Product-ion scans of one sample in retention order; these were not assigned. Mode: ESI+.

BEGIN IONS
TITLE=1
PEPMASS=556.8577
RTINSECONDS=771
133.086 28
135.000 60
158.021 34
160.037 28
175.030 35
176.063 62
176.084 31
197.141 35
216.921 100
218.919 77
226.945 52
226.987 35
243.027 32
244.057 28
270.974 30
282.002 30
286.046 29
295.910 29
410.888 29
510.533 36
553.350 29
553.619 28
END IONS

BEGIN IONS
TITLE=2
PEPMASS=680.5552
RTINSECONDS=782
90.989 15
135.018 21
162.070 21
216.947 20
217.945 16
290.026 15
311.036 15
324.937 16
460.318 15
495.321 69
496.319 17
551.389 73
552.387 31
607.457 100
607.532 20
608.461 38
609.466 14
663.528 50
664.531 37
665.540 22
677.490 30
678.492 18
END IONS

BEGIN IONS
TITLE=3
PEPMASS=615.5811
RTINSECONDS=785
107.967 6
135.001 5
155.969 5
158.962 8
158.992 6
174.942 6
176.038 6
211.016 6
213.011 6
252.877 5
276.956 5
284.818 6
297.968 6
323.169 5
340.889 6
353.325 6
490.241 5
509.001 6
530.986 6
611.894 6
612.390 7
615.580 100
END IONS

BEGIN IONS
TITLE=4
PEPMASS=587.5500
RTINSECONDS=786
110.141 11
135.000 10
148.035 10
158.964 15
162.051 10
176.064 16
178.903 10
181.955 10
199.132 10
200.954 12
205.058 10
214.906 9
214.994 9
216.923 18
226.947 14
244.976 9
312.846 10
324.912 11
391.893 9
459.283 11
529.384 9
587.551 100
END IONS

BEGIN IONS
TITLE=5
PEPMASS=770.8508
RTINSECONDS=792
158.964 11
164.011 8
218.932 8
223.970 8
224.232 8
226.951 100
227.954 10
294.938 20
296.990 8
338.049 8
361.037 9
362.924 42
379.919 8
406.941 10
430.906 19
431.929 8
437.894 8
479.002 8
498.895 18
567.876 8
592.941 8
705.999 8
END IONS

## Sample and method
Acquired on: maXis
Run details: run type: blank
Project: CF Strains Todd Hewitt Agar
Keywords: Cystic fibrosis, bacterial isolates
